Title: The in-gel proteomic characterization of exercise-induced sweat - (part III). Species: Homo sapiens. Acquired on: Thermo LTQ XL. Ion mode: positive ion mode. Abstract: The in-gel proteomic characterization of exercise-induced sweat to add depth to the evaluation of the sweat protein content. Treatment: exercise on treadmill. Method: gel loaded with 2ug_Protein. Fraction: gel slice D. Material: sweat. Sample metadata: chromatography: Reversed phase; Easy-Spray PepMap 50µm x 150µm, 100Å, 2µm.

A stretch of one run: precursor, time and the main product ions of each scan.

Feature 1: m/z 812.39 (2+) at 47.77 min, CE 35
mass|I(rel)
1449.56|0.21
1378.55|0.21
1262.61|0.19
1215.45|0.47
1149.56|0.73
1092.58|0.22
1086.39|0.35
961.71|0.59
923.40|0.71
800.19|0.10
798.99|0.15
795.20|0.11
794.36|0.36
793.60|0.23
789.55|0.13
738.31|0.21
705.35|0.35
701.41|1.00
663.26|0.23
538.35|0.46
475.14|0.10
409.39|0.31

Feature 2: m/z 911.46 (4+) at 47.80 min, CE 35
mass|I(rel)
1351.12|0.12
1293.68|0.08
1258.35|0.25
1208.99|0.39
1152.38|0.24
1128.56|0.09
1111.37|0.10
1095.38|0.06
1057.51|0.12
956.03|0.10
955.34|1.00
943.61|0.13
895.45|0.06
893.57|0.09
873.36|0.06
863.00|0.16
850.11|0.07
839.61|0.22
838.97|0.19
806.12|0.13
781.54|0.09
780.45|0.50

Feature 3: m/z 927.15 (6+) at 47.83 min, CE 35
mass|I(rel)
1296.72|0.43
1201.29|1.00
1196.92|0.38
1182.08|0.50
1157.80|0.60
1144.38|0.83
1138.63|0.43
1129.89|0.84
1110.71|0.44
1001.16|0.41
972.83|0.47
968.29|0.59
957.54|0.36
904.39|0.59
903.75|0.98
900.28|0.65
882.31|0.64
858.59|0.77
854.08|0.47
780.04|0.39
762.29|0.43
758.47|0.51

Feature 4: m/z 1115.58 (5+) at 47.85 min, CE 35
mass|I(rel)
1445.88|0.20
1343.55|0.26
1286.03|0.22
1269.87|0.15
1257.26|0.30
1228.89|0.38
1225.08|0.23
1213.09|0.22
1202.01|0.18
1200.26|0.18
1184.62|0.17
1171.25|0.15
1159.51|0.14
1103.43|1.00
1102.72|0.15
1099.79|0.88
1056.78|0.14
1053.72|0.14
1045.71|0.17
964.36|0.29
958.82|0.21
932.46|0.14

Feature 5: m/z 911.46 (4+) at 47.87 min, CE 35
mass|I(rel)
1265.71|0.21
1258.13|0.25
1208.91|0.25
1111.64|0.21
1086.49|0.31
1067.60|0.17
1048.97|0.25
1047.80|0.21
961.37|0.19
955.30|1.00
899.70|0.21
897.30|0.21
893.83|0.41
892.97|0.32
875.31|0.34
869.06|0.17
866.95|0.21
862.37|0.19
854.27|0.23
839.90|0.41
838.97|0.36
780.31|0.58

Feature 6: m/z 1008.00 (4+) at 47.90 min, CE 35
mass|I(rel)
1345.18|0.34
1314.84|0.28
1240.45|0.60
1201.77|0.81
1152.40|0.48
1151.67|0.40
1125.13|0.20
1084.58|0.38
1045.66|0.75
991.93|0.39
990.70|0.52
971.52|0.52
951.09|1.00
943.53|0.35
932.61|0.69
930.43|0.31
926.54|0.19
897.04|0.44
891.27|0.18
836.56|0.73
758.51|0.28
714.34|0.18

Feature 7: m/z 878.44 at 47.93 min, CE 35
mass|I(rel)
861.55|1.00
860.61|0.80
859.89|0.16
850.63|0.52
850.01|0.21
843.44|0.17
842.36|0.08
835.86|0.07
834.62|0.07
833.56|0.19
832.56|0.07
779.50|0.16
765.45|0.59
764.69|0.12
763.43|0.10
761.37|0.16
749.53|0.07
692.53|0.09
664.44|0.11
651.36|0.08
650.49|0.07
551.30|0.09

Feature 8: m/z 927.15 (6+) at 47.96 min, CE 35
mass|I(rel)
1201.27|0.67
1196.78|0.23
1182.06|0.28
1179.53|0.20
1157.82|0.38
1144.30|0.53
1138.38|0.46
1129.69|0.41
1110.84|0.21
1008.81|0.25
990.84|0.25
972.80|0.31
968.39|0.30
957.50|0.24
904.10|1.00
900.38|0.38
896.87|0.21
882.30|0.29
858.66|0.23
853.99|0.25
780.03|0.20
758.52|0.21

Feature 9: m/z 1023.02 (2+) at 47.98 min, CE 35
mass|I(rel)
1898.75|0.34
1770.72|0.29
1608.82|0.22
1607.88|0.52
1576.85|0.21
1478.70|0.19
1429.68|0.19
1364.63|0.35
1316.62|0.45
1245.68|0.41
1204.64|0.76
1117.55|0.53
1091.53|0.55
1005.82|0.21
954.54|0.66
928.57|0.26
842.45|0.17
841.34|1.00
800.44|0.22
729.39|0.18
681.32|0.40
438.23|0.29

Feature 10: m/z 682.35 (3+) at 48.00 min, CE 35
mass|I(rel)
841.46|0.15
789.08|0.44
715.29|0.09
666.34|0.20
665.44|1.00
664.38|0.16
658.74|0.12
648.31|0.10
623.14|0.08
617.94|0.08
603.03|0.11
588.17|0.07
580.27|0.07
559.76|0.06
535.98|0.08
439.33|0.24
438.25|0.11
408.32|0.26
407.34|0.14
405.44|0.17
276.33|0.18
258.18|0.08

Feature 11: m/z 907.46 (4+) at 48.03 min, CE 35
mass|I(rel)
1424.89|0.04
1424.27|0.05
1342.84|0.09
1285.81|0.06
1250.86|0.07
1250.23|0.14
1200.84|0.35
1144.76|0.07
1144.15|0.12
1128.48|0.10
1111.51|0.08
1057.60|0.11
950.04|1.00
943.50|0.10
890.42|0.05
889.51|0.04
857.61|0.18
844.57|0.05
833.86|0.21
800.73|0.08
781.52|0.05
780.45|0.43

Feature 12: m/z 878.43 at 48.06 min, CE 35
mass|I(rel)
861.50|0.93
860.64|1.00
859.75|0.35
850.47|0.76
843.45|0.18
842.43|0.11
833.43|0.27
832.29|0.07
779.53|0.11
765.51|0.47
764.89|0.23
763.50|0.11
761.46|0.10
749.43|0.07
748.41|0.08
692.38|0.09
666.39|0.06
664.32|0.12
651.39|0.07
650.50|0.09
551.34|0.14
480.24|0.06

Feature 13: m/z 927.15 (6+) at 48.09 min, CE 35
mass|I(rel)
1201.25|0.17
1196.61|0.13
1182.18|0.17
1179.36|0.12
1157.53|0.17
1144.35|0.29
1138.54|0.22
1130.28|0.30
1129.51|0.37
1001.15|0.14
996.49|0.18
972.68|0.12
968.28|0.12
943.66|0.12
910.89|0.18
904.00|1.00
900.47|0.27
896.81|0.14
882.38|0.16
859.09|0.11
779.90|0.12
758.54|0.11

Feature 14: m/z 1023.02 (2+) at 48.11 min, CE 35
mass|I(rel)
1898.71|0.29
1770.82|0.23
1608.71|0.20
1607.69|0.51
1576.80|0.22
1478.67|0.20
1429.56|0.18
1364.59|0.37
1316.65|0.45
1245.62|0.41
1205.71|0.22
1204.66|0.59
1117.50|0.50
1091.54|0.48
1005.71|0.19
954.53|0.58
928.40|0.18
841.41|1.00
800.45|0.21
729.48|0.16
681.35|0.37
438.16|0.21

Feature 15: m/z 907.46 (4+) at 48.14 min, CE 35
mass|I(rel)
1424.48|0.12
1343.10|0.08
1285.78|0.08
1250.47|0.20
1201.35|0.05
1200.69|0.26
1144.32|0.21
1128.71|0.09
1111.50|0.10
1079.41|0.04
1057.52|0.10
1038.15|0.04
950.00|1.00
943.51|0.11
889.63|0.05
857.53|0.15
844.42|0.04
833.88|0.26
800.87|0.06
781.38|0.04
780.39|0.46
763.23|0.04

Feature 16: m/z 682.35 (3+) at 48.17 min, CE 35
mass|I(rel)
954.81|0.12
841.57|0.28
788.89|0.40
669.26|0.16
665.26|1.00
664.24|0.76
658.89|0.18
652.18|0.14
630.40|0.14
618.31|0.12
596.36|0.12
589.35|0.11
568.30|0.16
450.82|0.16
439.35|0.17
421.26|0.13
407.87|0.12
406.91|0.17
405.32|0.46
276.31|0.46
275.60|0.23
226.14|0.15

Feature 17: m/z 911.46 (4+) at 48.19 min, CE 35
mass|I(rel)
1293.76|0.10
1258.42|0.18
1208.87|0.30
1152.40|0.15
1129.64|0.05
1128.51|0.08
1111.57|0.08
1095.68|0.05
1057.45|0.07
955.50|1.00
954.81|0.14
943.50|0.07
893.25|0.06
878.24|0.06
871.18|0.05
863.04|0.09
840.01|0.08
839.17|0.17
806.18|0.11
781.37|0.13
780.44|0.49
768.56|0.05

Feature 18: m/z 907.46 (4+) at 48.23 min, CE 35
mass|I(rel)
1424.54|0.10
1342.73|0.07
1286.09|0.08
1250.45|0.20
1200.92|0.33
1144.85|0.04
1144.24|0.17
1128.59|0.13
1111.60|0.10
1079.62|0.06
1057.54|0.09
1040.35|0.04
950.03|1.00
943.89|0.06
943.28|0.07
889.72|0.07
857.52|0.15
833.87|0.25
800.75|0.06
781.52|0.05
780.39|0.49
711.87|0.04

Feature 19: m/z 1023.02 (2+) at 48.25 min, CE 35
mass|I(rel)
1898.92|0.30
1770.89|0.27
1607.68|0.51
1576.78|0.30
1478.58|0.19
1429.81|0.20
1364.57|0.38
1316.66|0.38
1245.62|0.40
1205.70|0.19
1204.57|0.70
1117.53|0.61
1091.51|0.49
1005.14|0.25
954.42|0.61
928.50|0.29
842.42|0.23
841.39|1.00
800.42|0.23
729.34|0.19
681.34|0.40
438.32|0.24

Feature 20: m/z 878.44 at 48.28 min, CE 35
mass|I(rel)
861.51|0.98
860.61|1.00
859.79|0.27
850.40|0.78
843.41|0.19
842.50|0.06
833.51|0.23
832.26|0.09
779.50|0.24
765.24|0.65
763.48|0.11
761.42|0.18
749.52|0.09
748.38|0.06
747.40|0.09
741.03|0.06
692.51|0.08
664.44|0.11
650.37|0.09
579.24|0.07
551.29|0.16
480.25|0.07

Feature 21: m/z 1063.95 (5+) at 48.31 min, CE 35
mass|I(rel)
1264.00|0.11
1259.87|0.11
1201.92|0.09
1201.21|1.00
1196.91|0.13
1183.60|0.09
1179.56|0.93
1157.97|0.51
1129.78|0.12
1049.11|0.09
1046.78|0.10
1045.66|0.17
1038.12|0.11
1036.77|0.09
1035.34|0.13
1034.10|0.23
1032.38|0.11
1031.33|0.14
999.21|0.08
959.44|0.10
953.55|0.10
932.60|0.09

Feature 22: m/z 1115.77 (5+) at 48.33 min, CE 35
mass|I(rel)
1343.76|0.20
1334.47|0.17
1257.28|0.29
1229.75|0.16
1228.96|0.35
1225.64|0.16
1224.85|0.30
1213.09|0.35
1201.72|0.24
1200.66|0.34
1184.16|0.24
1175.57|0.29
1171.32|0.20
1168.25|0.15
1159.75|0.15
1103.47|1.00
1099.94|0.58
1099.00|0.40
1056.16|0.25
1054.07|0.15
964.50|0.33
958.95|0.19

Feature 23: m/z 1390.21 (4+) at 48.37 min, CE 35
mass|I(rel)
1670.43|0.46
1633.00|1.00
1594.60|0.78
1589.19|0.30
1561.34|0.92
1556.31|0.66
1555.42|0.43
1543.43|0.39
1523.88|0.64
1505.96|0.62
1481.13|0.68
1480.32|0.77
1475.37|0.43
1438.46|0.52
1437.57|0.82
1343.36|0.41
1315.95|0.67
1202.14|0.44
1201.41|0.85
1045.58|0.30
951.37|0.49
932.60|0.46

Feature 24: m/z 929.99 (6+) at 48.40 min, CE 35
mass|I(rel)
1531.79|0.25
1335.75|0.29
1205.47|1.00
1200.98|0.56
1183.67|0.37
1182.13|0.33
1161.85|0.31
1144.52|0.66
1138.94|0.32
1133.65|0.34
1037.86|0.25
999.18|0.24
961.00|0.86
918.51|0.27
911.72|0.27
907.18|0.95
903.72|0.62
858.64|0.53
854.18|0.23
767.16|0.37
766.53|0.37
758.48|0.79

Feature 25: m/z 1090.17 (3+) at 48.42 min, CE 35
mass|I(rel)
1913.73|0.10
1561.72|0.10
1553.27|0.11
1511.91|0.30
1511.23|1.00
1502.54|0.13
1461.85|0.32
1453.14|0.14
1424.31|0.44
1340.45|0.19
1290.45|0.11
1289.76|0.28
1225.14|0.15
1139.69|0.12
1138.61|0.24
1108.46|0.36
1073.28|0.15
1072.36|0.42
995.21|0.12
991.42|0.26
691.48|0.12
590.50|0.17

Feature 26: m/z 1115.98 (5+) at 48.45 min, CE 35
mass|I(rel)
1445.85|0.26
1343.53|0.36
1330.00|0.28
1285.81|0.45
1265.97|0.34
1229.46|0.69
1228.73|0.44
1225.09|0.63
1213.28|0.40
1209.58|0.32
1201.89|0.36
1200.46|0.34
1175.62|0.43
1171.75|0.27
1103.83|1.00
1103.08|0.64
1100.48|0.39
1099.81|0.73
1098.84|0.47
1056.55|0.33
964.44|0.58
932.47|0.24

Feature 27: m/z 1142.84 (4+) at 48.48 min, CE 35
mass|I(rel)
1438.99|0.50
1438.03|1.00
1437.06|0.34
1429.46|0.21
1332.25|0.28
1259.91|0.21
1258.91|0.45
1251.44|0.28
1213.76|0.25
1212.94|0.30
1202.83|0.25
1201.84|0.73
1170.26|0.26
1130.02|0.30
1076.42|0.22
1045.74|0.31
998.67|0.24
959.58|0.44
953.24|0.20
932.59|0.34
836.61|0.21
758.46|0.25

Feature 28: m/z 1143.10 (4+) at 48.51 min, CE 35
mass|I(rel)
1439.08|0.30
1438.16|0.89
1437.27|0.74
1429.13|0.62
1332.03|0.30
1259.38|0.31
1251.46|0.34
1213.01|0.47
1202.03|1.00
1201.27|0.50
1175.33|0.36
1127.31|0.30
1125.63|0.31
1110.97|0.46
1084.38|0.34
1075.85|0.29
1045.60|0.46
959.08|0.39
953.17|0.37
932.54|0.60
836.87|0.45
758.37|0.29

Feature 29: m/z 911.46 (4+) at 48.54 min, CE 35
mass|I(rel)
1258.44|0.16
1214.69|0.06
1208.99|0.31
1208.32|0.08
1152.77|0.11
1152.13|0.11
1128.65|0.07
1095.79|0.06
1057.62|0.11
955.43|1.00
950.25|0.14
943.51|0.11
894.81|0.06
862.93|0.15
850.39|0.08
840.06|0.06
839.30|0.28
806.34|0.09
798.33|0.07
794.55|0.08
781.44|0.09
780.38|0.48

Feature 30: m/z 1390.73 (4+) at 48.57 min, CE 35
mass|I(rel)
1670.17|0.32
1632.96|0.65
1626.96|0.35
1595.27|0.29
1594.31|0.36
1561.45|1.00
1556.81|0.40
1555.56|0.38
1524.08|0.42
1518.11|0.44
1505.50|0.30
1480.78|0.98
1438.47|0.38
1437.73|0.72
1374.71|0.34
1343.91|0.61
1334.55|0.32
1316.07|0.93
1202.50|0.27
1201.51|0.78
951.14|0.32
836.57|0.29

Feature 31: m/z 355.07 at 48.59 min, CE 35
mass|I(rel)
338.94|0.05
337.15|0.05
336.21|0.02
284.90|0.16
269.01|0.02
266.98|1.00

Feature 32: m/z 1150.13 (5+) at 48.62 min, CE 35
mass|I(rel)
1503.87|0.12
1449.71|0.12
1322.69|0.19
1291.84|0.17
1273.45|0.46
1239.69|0.19
1228.38|0.13
1193.28|0.11
1134.84|0.12
1133.41|0.22
1132.71|0.64
1131.94|1.00
1130.99|0.13
1130.19|0.52
1128.60|0.18
1125.76|0.26
1121.91|0.19
1114.63|0.19
1111.53|0.12
1018.42|0.11
1016.08|0.58
1015.39|0.51

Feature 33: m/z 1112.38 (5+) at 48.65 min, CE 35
mass|I(rel)
1438.56|0.33
1437.71|0.34
1343.55|0.44
1332.31|0.24
1282.12|0.53
1258.72|0.26
1253.64|0.34
1252.99|0.25
1225.69|0.31
1224.94|1.00
1220.67|0.37
1201.90|0.57
1201.16|0.27
1196.96|0.23
1196.26|0.52
1171.73|0.47
1053.23|0.65
1045.62|0.32
959.74|0.24
959.05|0.44
951.38|0.30
932.61|0.27

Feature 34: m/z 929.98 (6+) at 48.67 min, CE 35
mass|I(rel)
1296.87|0.34
1205.50|0.89
1200.92|0.58
1182.36|0.32
1161.90|0.49
1144.92|0.36
1138.54|0.72
1133.40|0.36
1037.51|0.34
999.09|0.40
960.88|1.00
943.58|0.27
911.40|0.34
907.01|0.81
903.74|0.66
899.99|0.27
896.69|0.28
882.11|0.29
858.68|0.31
854.15|0.33
770.06|0.25
758.48|0.95

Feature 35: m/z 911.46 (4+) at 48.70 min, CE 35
mass|I(rel)
1258.40|0.22
1209.26|0.13
1208.38|0.16
1152.11|0.22
1128.70|0.10
1111.37|0.09
1095.68|0.08
1049.10|0.09
955.27|1.00
950.53|0.09
949.67|0.13
943.10|0.10
895.90|0.11
877.80|0.08
875.73|0.08
862.85|0.16
854.29|0.09
850.15|0.08
839.23|0.23
806.10|0.13
794.34|0.10
780.49|0.46

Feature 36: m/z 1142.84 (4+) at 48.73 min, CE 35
mass|I(rel)
1695.07|0.30
1439.09|0.38
1438.16|0.79
1437.37|0.67
1429.69|0.39
1288.90|0.28
1268.50|0.29
1265.17|0.24
1259.49|0.25
1251.39|0.35
1202.96|0.31
1201.72|1.00
1169.51|0.24
1127.77|0.26
1125.59|0.33
1111.32|0.36
1045.62|0.33
998.76|0.28
959.16|0.61
953.06|0.25
951.37|0.44
932.51|0.41

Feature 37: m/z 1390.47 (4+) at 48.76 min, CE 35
mass|I(rel)
1830.21|0.35
1633.07|0.67
1614.00|0.39
1594.71|0.54
1588.97|0.40
1580.22|0.48
1561.95|0.69
1561.08|0.32
1505.75|0.43
1481.45|0.39
1480.77|0.60
1437.89|1.00
1344.26|0.60
1343.57|0.50
1334.88|0.43
1316.15|0.62
1202.60|0.36
1201.78|0.71
1201.12|0.33
1045.67|0.34
951.13|0.34
932.60|0.29

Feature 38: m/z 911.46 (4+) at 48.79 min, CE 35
mass|I(rel)
1433.02|0.07
1432.11|0.05
1258.96|0.13
1258.24|0.09
1208.89|0.29
1207.92|0.08
1152.58|0.20
1128.51|0.10
1111.47|0.07
1095.60|0.07
1057.56|0.09
955.42|1.00
950.10|0.08
943.49|0.09
894.29|0.07
893.29|0.10
862.94|0.15
850.62|0.06
839.15|0.27
806.07|0.08
781.40|0.13
780.37|0.41

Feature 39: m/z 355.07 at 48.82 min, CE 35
mass|I(rel)
339.20|0.03
338.44|0.01
337.16|0.03
336.42|0.02
284.95|0.15
269.10|0.02
267.02|1.00

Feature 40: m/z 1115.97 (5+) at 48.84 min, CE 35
mass|I(rel)
1343.33|0.23
1285.86|0.26
1257.12|0.26
1229.00|0.34
1225.35|0.21
1224.45|0.16
1213.51|0.15
1212.81|0.19
1209.74|0.17
1201.54|0.24
1200.37|0.16
1184.28|0.15
1168.12|0.14
1103.36|1.00
1100.01|0.50
1099.16|0.33
1097.92|0.25
1096.27|0.19
1093.28|0.17
959.42|0.36
943.14|0.24
932.71|0.16

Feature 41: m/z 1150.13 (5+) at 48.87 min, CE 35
mass|I(rel)
1600.84|0.16
1479.57|0.07
1478.55|0.25
1424.85|0.06
1370.56|0.09
1365.38|0.07
1364.73|0.71
1292.03|0.12
1274.26|0.08
1273.40|1.00
1267.37|0.09
1233.56|0.09
1232.83|0.28
1200.76|0.24
1196.44|0.07
1160.64|0.09
1133.68|0.15
1132.54|0.18
1126.36|0.08
1118.00|0.13
1091.99|0.07
1015.69|0.27

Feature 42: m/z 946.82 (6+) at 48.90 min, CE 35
mass|I(rel)
1230.22|0.35
1132.90|0.50
1125.19|0.39
1120.41|0.66
1110.02|0.38
1105.38|0.37
1099.23|0.50
1022.95|0.66
992.22|0.46
938.22|0.36
934.21|0.37
931.65|0.64
930.66|0.57
929.53|0.44
928.61|1.00
927.33|0.45
925.07|0.47
918.95|0.38
915.67|0.84
889.44|0.38
880.39|0.41
832.90|0.47

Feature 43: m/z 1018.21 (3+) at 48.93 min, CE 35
mass|I(rel)
1404.51|0.38
1347.45|0.36
1290.37|0.34
1289.73|0.45
1281.40|0.28
1233.44|0.55
1224.61|0.29
1169.78|0.48
1169.15|0.44
1160.80|0.23
1113.20|0.20
1112.51|0.17
1104.26|0.24
1056.81|0.16
1056.06|0.49
1047.34|0.20
1000.86|0.19
942.67|1.00
829.60|0.66
716.43|0.55
588.39|0.40
475.28|0.35

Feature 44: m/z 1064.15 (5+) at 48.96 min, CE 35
mass|I(rel)
1438.84|0.09
1378.10|0.09
1332.98|0.09
1243.38|0.10
1234.29|0.11
1225.94|0.09
1201.21|1.00
1196.91|0.19
1190.40|0.09
1179.46|0.39
1174.88|0.29
1157.74|0.55
1047.15|0.11
1046.45|0.14
1045.62|0.17
1037.63|0.09
1033.86|0.24
1008.19|0.09
1004.58|0.12
1000.43|0.10
968.57|0.10
951.75|0.15

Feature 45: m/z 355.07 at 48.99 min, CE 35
mass|I(rel)
339.17|0.04
337.05|0.04
336.30|0.01
285.06|0.13
284.43|0.02
268.99|0.01
266.97|1.00

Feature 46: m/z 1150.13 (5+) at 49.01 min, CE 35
mass|I(rel)
1681.96|0.32
1393.74|0.24
1281.62|0.36
1217.81|0.48
1203.33|0.26
1193.62|0.25
1136.51|0.30
1133.54|0.97
1132.66|1.00
1131.61|0.83
1130.66|0.24
1127.94|0.26
1118.84|0.36
1111.63|0.24
1107.57|0.34
1105.91|0.54
1099.03|0.42
1090.30|0.25
1076.95|0.24
1064.65|0.30
1015.45|0.57
999.35|0.25

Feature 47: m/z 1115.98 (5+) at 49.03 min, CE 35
mass|I(rel)
1446.22|0.17
1343.75|0.39
1285.88|0.20
1266.89|0.18
1228.59|0.23
1227.39|0.45
1225.44|0.29
1224.66|0.22
1174.56|0.26
1173.45|0.20
1171.06|0.24
1168.68|0.21
1104.23|0.17
1103.26|1.00
1100.27|0.31
1099.54|0.39
1098.86|0.60
1054.54|0.26
1053.25|0.20
1045.69|0.23
964.22|0.36
961.88|0.18

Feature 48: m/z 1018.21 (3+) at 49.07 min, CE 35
mass|I(rel)
1440.21|0.34
1404.99|0.30
1347.94|0.40
1290.43|0.44
1289.70|0.40
1281.11|0.25
1233.90|0.26
1169.84|0.45
1169.12|0.31
1160.76|0.27
1113.33|0.22
1112.49|0.22
1104.54|0.24
1056.73|0.35
1055.98|0.46
1047.77|0.41
1038.95|0.25
942.72|1.00
829.51|0.58
716.46|0.61
588.38|0.37
475.27|0.35

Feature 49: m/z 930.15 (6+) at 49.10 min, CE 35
mass|I(rel)
1220.39|0.32
1205.86|0.51
1205.13|0.57
1201.10|0.64
1183.73|0.60
1182.22|0.55
1144.36|0.81
1138.37|0.74
1133.56|0.56
1110.74|0.47
998.78|0.69
972.99|0.29
961.28|0.56
960.68|0.43
912.09|0.39
911.28|0.32
907.13|0.94
903.92|0.60
903.31|0.40
858.54|0.37
854.14|0.44
758.55|1.00

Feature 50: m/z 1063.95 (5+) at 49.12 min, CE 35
mass|I(rel)
1438.28|0.04
1268.76|0.07
1264.09|0.05
1255.33|0.05
1201.40|1.00
1197.58|0.05
1196.76|0.17
1179.61|0.85
1179.01|0.07
1158.17|0.20
1157.45|0.08
1129.67|0.13
1048.87|0.04
1045.79|0.05
1037.97|0.07
1034.84|0.07
1034.06|0.29
1027.05|0.05
1004.31|0.04
836.60|0.05
602.37|0.05
515.37|0.06

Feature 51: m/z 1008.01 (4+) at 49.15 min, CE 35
mass|I(rel)
1345.10|0.79
1240.52|1.00
1207.03|0.36
1206.40|0.28
1201.75|0.62
1163.48|0.37
1152.40|0.67
1151.71|0.77
1125.26|0.32
1068.32|0.59
1045.70|0.57
990.83|0.35
989.70|0.51
971.53|0.49
951.07|0.75
944.46|0.33
943.60|0.55
942.40|0.29
932.50|0.59
930.44|0.91
897.18|0.80
836.69|0.90

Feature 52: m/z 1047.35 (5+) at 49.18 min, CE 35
mass|I(rel)
1291.39|0.15
1250.76|0.12
1208.28|1.00
1204.08|0.12
1191.09|0.23
1186.53|0.18
1165.15|0.48
1153.11|0.14
1128.53|0.17
1111.04|0.11
1071.76|0.20
1031.69|0.24
1030.65|0.11
1029.55|0.47
1028.62|0.37
1026.27|0.13
1025.65|0.14
1020.28|0.13
1019.51|0.13
1002.68|0.12
981.39|0.11
780.62|0.13

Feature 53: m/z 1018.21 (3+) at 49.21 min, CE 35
mass|I(rel)
1440.07|0.32
1404.56|0.41
1347.47|0.47
1290.41|0.32
1289.70|0.38
1281.29|0.43
1233.44|0.35
1224.83|0.23
1169.68|0.68
1160.67|0.37
1112.53|0.28
1104.09|0.42
1095.76|0.22
1056.43|0.48
1047.98|0.24
1038.79|0.23
1000.56|0.35
942.73|1.00
829.53|0.58
716.43|0.69
588.38|0.36
475.23|0.32

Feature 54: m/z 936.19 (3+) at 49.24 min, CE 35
mass|I(rel)
1493.85|0.09
1330.86|0.37
1314.68|0.07
1313.68|0.34
1287.45|1.00
1278.40|0.13
1230.77|0.15
1174.25|0.09
1134.39|0.09
1117.07|0.14
1082.79|0.07
1066.58|0.09
1032.58|0.13
921.07|0.09
918.89|0.26
917.81|0.22
916.46|0.11
903.43|0.12
888.09|0.08
878.54|0.07
747.36|0.17
657.42|0.07

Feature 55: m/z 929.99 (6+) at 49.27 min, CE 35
mass|I(rel)
1205.33|1.00
1200.79|0.92
1182.01|0.43
1161.85|0.38
1144.51|0.67
1138.83|0.34
1138.14|0.36
1133.38|0.46
1129.67|0.34
1065.92|0.30
1018.22|0.32
1001.29|0.39
998.51|0.33
972.67|0.31
960.62|0.59
913.78|0.46
912.42|0.79
911.31|0.73
907.03|0.87
903.53|0.72
854.13|0.30
758.49|0.67

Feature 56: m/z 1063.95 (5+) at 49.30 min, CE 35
mass|I(rel)
1332.17|0.23
1281.47|0.34
1238.63|0.17
1201.16|0.39
1196.63|0.30
1179.16|0.44
1157.75|1.00
1112.31|0.20
1048.33|0.20
1046.29|0.25
1045.47|0.39
1043.22|0.41
1037.29|0.26
1028.66|0.19
1027.17|0.19
1020.11|0.16
1007.48|0.23
1004.39|0.21
1001.96|0.20
968.04|0.17
954.64|0.19
949.90|0.25

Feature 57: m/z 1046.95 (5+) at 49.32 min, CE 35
mass|I(rel)
1422.99|0.18
1226.40|0.25
1212.54|0.17
1208.50|0.20
1207.83|0.86
1203.86|0.22
1196.99|0.22
1164.89|1.00
1152.44|0.28
1137.13|0.20
1129.30|0.17
1128.48|0.20
1120.33|0.21
1035.19|0.26
1031.80|0.31
1029.60|0.32
1028.74|0.85
1027.62|0.25
1026.27|0.19
1020.02|0.41
1015.74|0.19
1002.69|0.17

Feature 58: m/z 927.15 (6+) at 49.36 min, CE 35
mass|I(rel)
1296.82|0.38
1201.35|1.00
1196.93|0.39
1182.14|0.40
1180.00|0.29
1157.89|0.49
1144.40|0.57
1138.47|0.58
1129.90|0.41
1110.72|0.36
990.95|0.36
972.84|0.47
968.63|0.53
904.60|0.26
903.81|0.43
900.38|0.51
882.15|0.34
858.53|0.52
854.22|0.33
780.14|0.44
762.32|0.29
758.49|0.44

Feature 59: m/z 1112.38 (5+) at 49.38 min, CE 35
mass|I(rel)
1439.00|0.17
1437.66|0.31
1343.50|0.32
1282.06|0.43
1253.73|0.22
1253.11|0.24
1251.16|0.18
1225.14|1.00
1220.58|0.27
1201.86|0.48
1196.55|0.62
1171.98|0.27
1171.36|0.32
1143.19|0.19
1053.53|0.34
1052.91|0.22
1045.76|0.21
959.32|0.38
953.36|0.18
951.35|0.25
932.52|0.24
836.82|0.23

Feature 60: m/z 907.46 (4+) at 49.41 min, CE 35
mass|I(rel)
1424.94|0.07
1342.80|0.07
1285.78|0.07
1250.62|0.24
1200.85|0.31
1152.08|0.05
1144.63|0.08
1143.99|0.07
1128.63|0.11
1111.57|0.12
1079.71|0.05
1057.63|0.12
950.11|1.00
944.57|0.06
943.50|0.10
889.75|0.09
857.79|0.14
857.11|0.09
833.78|0.26
800.88|0.11
781.57|0.09
780.41|0.43
